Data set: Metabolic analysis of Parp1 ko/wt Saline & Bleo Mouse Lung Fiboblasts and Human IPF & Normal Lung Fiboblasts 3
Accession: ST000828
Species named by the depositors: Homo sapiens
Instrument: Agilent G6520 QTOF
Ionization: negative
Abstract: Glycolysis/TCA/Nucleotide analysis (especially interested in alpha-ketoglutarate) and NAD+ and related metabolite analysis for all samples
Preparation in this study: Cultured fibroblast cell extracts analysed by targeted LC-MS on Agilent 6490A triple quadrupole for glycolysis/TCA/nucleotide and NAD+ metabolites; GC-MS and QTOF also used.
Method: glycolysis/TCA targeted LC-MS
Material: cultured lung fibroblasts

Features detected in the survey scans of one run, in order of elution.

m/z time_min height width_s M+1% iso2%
195.809 14.07 9.7e2 30 - -
299.003 14.09 8.1e2 22 - -
856.973 14.10 7.4e2 11 - -
882.023 14.12 5.4e2 77 - -
288.905 14.13 6.0e2 9 - -
250.979 14.15 8.7e2 32 - -
253.217 14.15 6.0e2 14 - -
709.935 14.15 5.7e2 13 - -
270.937 14.17 7.3e2 18 - -
171.102 14.18 1.0e3 30 - -
277.049 14.20 7.4e2 16 - -
515.278 14.20 5.6e2 34 - -
159.845 14.22 5.6e2 10 - -
312.907 14.23 5.6e2 23 - -
984.012 14.25 8.2e2 8 - -
173.958 14.25 6.5e2 22 - -
423.091 14.27 8.0e2 37 - -
195.033 14.28 1.0e3 48 - -
250.038 14.28 6.4e2 9 - -
199.805 14.30 7.7e2 17 - -
330.915 14.30 7.3e2 8 - -
235.177 14.32 6.7e2 6 - -
187.096 14.32 5.4e2 66 - -
288.910 14.33 6.6e2 12 - -
253.215 14.33 5.9e2 10 - -
327.013 14.35 6.6e2 13 - -
121.030 14.37 9.8e2 18 - -
158.083 14.37 5.7e2 11 - -
173.955 14.38 6.8e2 15 - -
115.038 14.38 5.4e2 16 - -
276.048 14.42 7.6e2 60 - -
472.244 14.42 6.3e2 41 - -
882.023 14.42 5.8e2 54 - -
1034.988 14.42 5.2e2 38 - -
470.256 14.43 9.6e2 36 - -
503.273 14.43 6.4e2 8 - -
270.939 14.43 6.3e2 10 - -
269.245 14.43 6.0e2 34 - -
486.246 14.43 5.4e2 24 - -
709.939 14.43 5.4e2 20 - -
728.994 14.43 5.2e2 23 - -
250.980 14.45 1.0e3 27 - -
513.295 14.45 7.7e2 59 - -
208.071 14.45 7.6e2 44 - -
388.130 14.47 6.5e2 70 - -
130.087 14.47 5.5e2 23 - -
92.927 14.47 5.0e2 40 - -
192.958 14.48 6.3e2 57 - -
235.181 14.48 5.6e2 24 - -
253.218 14.50 5.9e2 7 - -
193.052 14.52 8.3e2 10 - -
212.929 14.52 6.5e2 30 - -
982.280 14.55 1.1e3 11 - -
958.240 14.55 9.0e2 8 - -
136.933 14.55 8.0e2 59 - -
1080.005 14.55 7.4e2 27 - -
983.236 14.55 6.3e2 12 - -
305.022 14.55 6.1e2 8 - -
989.001 14.55 4.9e2 18 - -
195.809 14.57 8.3e2 22 - -
253.217 14.57 7.5e2 24 - -
661.367 14.57 6.0e2 29 - -
195.034 14.58 8.4e2 20 - -
263.051 14.58 7.8e2 9 - -
312.907 14.58 7.2e2 13 - -
173.959 14.58 5.2e2 17 - -
489.285 14.60 6.4e2 11 - -
177.037 14.62 6.2e2 9 - -
417.068 14.62 5.3e2 18 - -
515.288 14.63 7.0e2 20 - -
211.928 14.63 6.6e2 14 - -
143.108 14.68 8.8e2 8 - -
116.073 14.68 6.8e2 22 - -
292.890 14.70 7.2e2 30 - -
417.078 14.70 5.6e2 9 - -
693.969 14.70 5.6e2 19 - -
192.958 14.70 5.4e2 14 - -
177.033 14.70 5.3e2 14 - -
158.082 14.70 5.1e2 6 - -
515.279 14.70 5.0e2 9 - -
281.246 14.72 6.8e2 11 - -
176.046 14.73 7.8e2 8 - -
1063.020 14.73 7.4e2 125 - -
255.823 14.73 5.3e2 49 - -
121.033 14.75 8.3e2 18 - -
199.169 14.76 5.3e2 25 - -
195.031 14.78 1.0e3 17 - -
233.924 14.78 9.4e2 25 - -
235.176 14.78 5.7e2 5 - -
171.101 14.80 1.1e3 74 - -
330.917 14.80 6.6e2 18 - -
345.089 14.81 8.9e2 10 - -
199.804 14.85 6.5e2 67 - -
257.820 14.85 5.7e2 18 - -
316.065 14.85 5.1e2 14 - -
661.369 14.86 6.0e2 23 - -
336.900 14.86 5.4e2 23 - -
159.845 14.86 5.1e2 33 - -
327.019 14.88 7.0e2 5 - -
235.180 14.88 6.8e2 17 - -
310.897 14.88 6.2e2 8 - -
223.020 14.88 6.1e2 44 - -
417.067 14.88 5.3e2 13 - -
472.250 14.88 5.1e2 12 - -
281.250 14.90 9.3e2 14 - -
287.911 14.90 6.4e2 23 - -
1080.009 14.90 6.3e2 37 - -
157.086 14.90 5.0e2 8 - -
263.050 14.91 8.8e2 24 - -
158.082 14.95 5.4e2 9 - -
121.028 14.96 9.6e2 11 - -
199.165 14.96 5.3e2 9 - -
635.355 14.98 6.6e2 38 - -
270.938 14.98 5.8e2 20 - -
209.065 14.98 4.9e2 9 - -
195.810 15.00 1.0e3 108 - -
292.892 15.00 7.2e2 15 - -
250.038 15.00 5.4e2 5 - -
488.282 15.00 5.1e2 6 - -
339.030 15.01 9.6e2 9 - -
276.049 15.01 7.1e2 36 - -
211.931 15.03 5.6e2 40 - -
312.907 15.05 8.2e2 32 - -
199.169 15.05 6.1e2 6 - -
250.980 15.06 8.5e2 13 - -
312.902 15.06 7.7e2 10 - -
299.001 15.06 7.7e2 5 - -
174.983 15.06 6.5e2 8 - -
285.094 15.08 8.3e2 6 - -
162.838 15.08 7.4e2 78 - -
287.906 15.08 6.8e2 6 - -
1007.996 15.08 5.8e2 35 - -
503.276 15.08 4.9e2 26 - -
130.087 15.10 5.8e2 28 - -
223.019 15.10 5.0e2 7 - -
281.246 15.11 8.0e2 21 - -
444.241 15.11 5.1e2 12 - -
193.051 15.13 1.0e3 17 - -
235.177 15.13 6.5e2 16 - -
994.037 15.13 5.1e2 15 - -
489.277 15.15 8.8e2 38 - -
488.277 15.16 6.3e2 14 - -
199.168 15.16 5.8e2 11 - -
227.201 15.18 9.5e2 53 - -
195.034 15.18 8.7e2 10 - -
212.927 15.20 5.4e2 23 - -
693.963 15.20 5.2e2 14 - -
233.922 15.21 9.7e2 32 - -
269.248 15.21 5.6e2 13 - -
161.842 15.21 5.2e2 24 - -
341.030 15.21 5.2e2 8 - -
896.011 15.25 9.8e2 17 27 -
173.957 15.25 7.1e2 13 - -
489.284 15.25 6.5e2 8 - -
287.910 15.26 6.5e2 15 - -
1063.009 15.26 6.2e2 13 - -
316.062 15.26 5.7e2 16 - -
345.089 15.28 8.9e2 66 - -
292.889 15.28 8.2e2 22 - -
882.020 15.28 5.4e2 19 - -
161.841 15.28 4.9e2 33 - -
472.251 15.31 6.7e2 14 - -
255.820 15.31 5.7e2 11 - -
115.039 15.33 5.4e2 20 - -
513.297 15.34 5.2e2 36 - -
193.052 15.36 1.0e3 30 - -
263.054 15.36 6.6e2 9 - -
423.092 15.36 5.2e2 35 - -
472.246 15.36 5.2e2 28 - -
276.049 15.36 4.9e2 17 - -
336.898 15.38 7.1e2 24 - -
332.912 15.38 4.9e2 8 - -
1080.001 15.39 5.0e2 10 - -
310.900 15.41 7.1e2 19 - -
116.073 15.41 5.1e2 18 - -
249.976 15.41 4.9e2 9 - -
272.883 15.41 4.9e2 9 - -
281.248 15.43 8.0e2 22 - -
177.030 15.43 7.0e2 21 - -
129.091 15.43 6.7e2 17 - -
292.895 15.43 6.3e2 5 - -
983.246 15.43 4.9e2 17 - -
661.371 15.44 6.6e2 50 - -
160.841 15.48 8.4e2 77 - -
162.841 15.48 6.2e2 6 - -
211.931 15.48 5.3e2 18 - -
121.029 15.49 7.5e2 10 - -
635.356 15.49 6.1e2 43 - -
199.169 15.49 6.0e2 15 - -
366.882 15.51 6.2e2 18 - -
314.901 15.51 5.8e2 9 - -
250.978 15.53 1.0e3 32 - -
195.031 15.53 9.8e2 37 - -
330.918 15.53 8.2e2 26 - -
159.843 15.53 5.7e2 41 - -
270.941 15.54 1.1e3 27 - -
316.062 15.54 6.6e2 10 - -
253.218 15.54 6.0e2 13 - -
250.037 15.54 5.0e2 17 - -
488.280 15.54 4.9e2 38 - -
121.032 15.58 8.9e2 54 - -
884.008 15.58 5.5e2 7 - -
287.912 15.59 8.0e2 30 - -
274.049 15.61 8.0e2 6 - -
489.278 15.61 7.9e2 45 - -
263.053 15.61 7.4e2 31 - -
214.913 15.61 6.8e2 37 - -
388.131 15.63 5.8e2 16 - -
364.887 15.64 9.0e2 53 - -
327.013 15.64 8.7e2 31 - -
192.956 15.66 7.7e2 10 - -
299.005 15.66 6.6e2 66 - -
281.246 15.68 9.1e2 12 - -
162.838 15.68 6.5e2 13 - -
132.995 15.68 5.4e2 21 - -
197.807 15.71 1.0e3 56 - -
233.925 15.71 8.2e2 7 - -
116.927 15.71 6.0e2 20 - -
212.926 15.73 7.0e2 15 - -
366.885 15.73 5.8e2 7 - -
272.879 15.76 5.8e2 14 - -
444.236 15.78 5.1e2 11 - -
116.072 15.79 5.5e2 28 - -
274.049 15.81 8.9e2 5 - -
250.978 15.83 5.8e2 7 - -
227.201 15.84 8.8e2 32 - -
196.905 15.84 7.6e2 11 - -
1176.235 15.86 8.3e2 155 64 -
129.091 15.86 6.8e2 13 - -
327.019 15.86 6.2e2 12 - -
305.016 15.86 5.9e2 24 - -
162.838 15.86 5.8e2 25 - -
199.168 15.86 5.3e2 7 - -
195.032 15.88 9.8e2 32 - -
250.982 15.88 8.1e2 25 - -
257.817 15.88 6.4e2 16 - -
433.295 15.88 5.4e2 31 - -
223.020 15.89 6.5e2 32 - -
1007.996 15.89 6.4e2 32 - -
989.029 15.89 5.1e2 5 - -
276.931 15.89 5.0e2 10 - -
339.032 15.91 8.4e2 29 - -
435.082 15.91 7.2e2 28 - -
253.215 15.91 5.4e2 23 - -
503.279 15.91 5.1e2 17 - -
241.215 15.92 1.1e3 21 - -
292.891 15.92 1.0e3 76 - -
330.920 15.92 9.9e2 18 - -
310.901 15.92 8.7e2 40 - -
195.808 15.94 7.7e2 20 - -
1080.008 15.94 6.9e2 63 - -
192.958 15.94 5.6e2 9 - -
313.907 15.94 5.0e2 40 - -
287.910 15.96 9.8e2 17 - -
199.164 15.96 5.0e2 9 - -
1005.968 15.97 8.2e2 38 - -
332.913 15.97 6.9e2 17 - -
159.845 15.97 5.0e2 20 - -
311.908 15.99 6.3e2 15 - -
314.903 15.99 5.8e2 11 - -
366.884 15.99 5.1e2 10 - -
503.272 16.01 5.5e2 24 - -
270.937 16.02 1.0e3 52 - -
187.096 16.02 8.1e2 12 - -
635.353 16.02 6.7e2 48 - -
281.247 16.04 8.2e2 54 - -
882.022 16.04 4.9e2 50 - -
364.884 16.06 1.0e3 20 - -
132.997 16.06 5.6e2 15 - -
1042.036 16.07 7.5e2 10 - -
199.801 16.07 5.1e2 13 - -
235.178 16.09 7.7e2 42 - -
856.979 16.11 7.0e2 10 - -
211.931 16.11 6.3e2 64 - -
257.820 16.12 7.0e2 14 - -
130.087 16.12 5.7e2 69 - -
235.182 16.14 5.7e2 8 - -
728.991 16.16 5.2e2 12 - -
135.894 16.17 7.7e2 18 - -
192.956 16.17 5.9e2 13 - -
274.051 16.19 6.8e2 27 - -
212.929 16.19 5.9e2 23 - -
199.165 16.19 5.0e2 6 - -
121.032 16.21 6.6e2 9 - -
327.016 16.24 5.1e2 21 - -
311.907 16.24 5.0e2 26 - -
447.260 16.26 9.0e2 21 - -
581.957 16.26 7.0e2 155 - -
497.288 16.26 6.0e2 18 - -
255.824 16.27 6.8e2 21 - -
257.923 16.27 5.6e2 19 - -
234.923 16.29 1.1e3 39 - -
272.885 16.31 8.8e2 18 - -
379.219 16.31 6.5e2 6 - -
292.888 16.34 7.3e2 7 - -
199.170 16.34 6.1e2 9 - -
314.905 16.34 6.0e2 15 - -
121.031 16.36 7.5e2 15 - -
308.074 16.36 6.7e2 17 - -
271.159 16.36 5.3e2 31 - -
259.920 16.36 5.1e2 38 - -
208.069 16.37 6.9e2 30 - -
199.803 16.37 6.9e2 15 - -
287.908 16.37 6.7e2 14 - -
379.214 16.37 6.2e2 9 - -
272.088 16.37 5.1e2 14 - -
270.939 16.39 7.7e2 47 - -
121.028 16.41 8.9e2 7 - -
339.027 16.41 5.0e2 11 - -
299.004 16.42 7.1e2 13 - -
219.846 16.42 6.6e2 13 - -
345.089 16.42 5.4e2 36 - -
235.177 16.44 7.7e2 16 - -
196.906 16.46 6.8e2 13 - -
136.934 16.47 9.9e2 78 - -
497.166 16.47 8.0e2 24 - -
856.980 16.49 7.4e2 97 - -
1007.995 16.49 7.3e2 12 - -
135.894 16.49 6.8e2 50 - -
433.291 16.49 4.9e2 14 - -
223.018 16.50 6.6e2 23 - -
271.087 16.50 6.2e2 20 - -
195.812 16.50 5.7e2 6 - -
255.822 16.52 7.5e2 14 - -
693.970 16.52 6.7e2 59 - -
263.051 16.52 6.5e2 27 - -
176.895 16.52 5.6e2 25 - -
196.901 16.55 7.1e2 9 - -
488.281 16.57 6.7e2 20 - -
314.904 16.59 6.6e2 24 - -
195.807 16.60 7.1e2 5 - -
867.996 16.62 5.1e2 18 - -
235.179 16.64 8.2e2 54 - -
311.908 16.64 5.1e2 16 - -
274.053 16.65 7.1e2 26 - -
939.996 16.65 4.8e2 44 - -
310.902 16.67 8.6e2 8 - -
129.090 16.67 7.0e2 57 - -
291.089 16.67 5.9e2 13 - -
176.896 16.67 5.4e2 11 - -
219.845 16.67 5.0e2 11 - -
489.280 16.69 8.1e2 23 - -
250.981 16.69 6.3e2 24 - -
1080.001 16.69 6.2e2 10 - -
338.972 16.69 5.4e2 7 - -
199.803 16.69 5.2e2 21 - -
121.034 16.70 7.8e2 13 - -
329.031 16.72 8.4e2 9 - -
433.294 16.74 5.2e2 37 - -
197.809 16.74 5.0e2 10 - -
257.922 16.75 7.8e2 15 - -
292.893 16.75 7.7e2 5 - -
635.358 16.75 6.8e2 16 - -
116.072 16.75 5.6e2 11 - -
234.919 16.77 1.1e3 11 - -
281.249 16.77 8.1e2 18 - -
196.902 16.77 6.2e2 20 - -
132.999 16.77 5.6e2 16 - -
325.019 16.79 8.4e2 18 - -
1080.012 16.79 6.2e2 12 - -
332.915 16.80 8.2e2 22 - -
444.238 16.80 6.1e2 20 - -
259.917 16.80 4.9e2 17 - -
489.274 16.82 6.6e2 11 - -
305.023 16.82 6.3e2 39 - -
983.215 16.82 6.1e2 8 - -
709.940 16.82 5.8e2 17 - -
307.080 16.82 5.8e2 7 - -
339.027 16.82 5.5e2 18 - -
173.078 16.84 7.5e2 14 - -
171.101 16.85 9.8e2 79 - -
208.069 16.85 8.7e2 14 - -
255.824 16.85 6.6e2 20 - -
199.169 16.85 5.7e2 17 - -
130.049 16.87 5.7e2 12 - -
314.906 16.87 5.4e2 8 - -
503.272 16.89 6.4e2 31 - -
470.254 16.89 5.9e2 20 - -
978.976 16.89 5.6e2 47 - -
152.987 16.90 6.8e2 8 - -
192.959 16.90 6.1e2 21 - -
191.020 16.95 6.6e2 42 - -
332.917 16.95 6.4e2 11 - -
121.030 16.97 9.9e2 14 - -
281.246 16.97 7.7e2 15 - -
287.909 16.97 7.0e2 11 - -
489.281 16.97 6.3e2 15 - -
196.906 16.97 6.1e2 10 - -
135.030 16.97 5.5e2 6 - -
311.906 16.97 5.4e2 13 - -
195.033 16.99 1.1e3 43 - -
248.044 16.99 1.0e3 13 - -
234.920 16.99 9.3e2 17 - -
195.810 16.99 5.5e2 23 - -
325.016 17.00 9.0e2 7 - -
263.052 17.00 8.2e2 22 - -
253.215 17.00 7.2e2 39 - -
152.042 17.00 6.7e2 8 - -
327.013 17.00 5.3e2 27 - -
709.934 17.00 5.0e2 8 - -
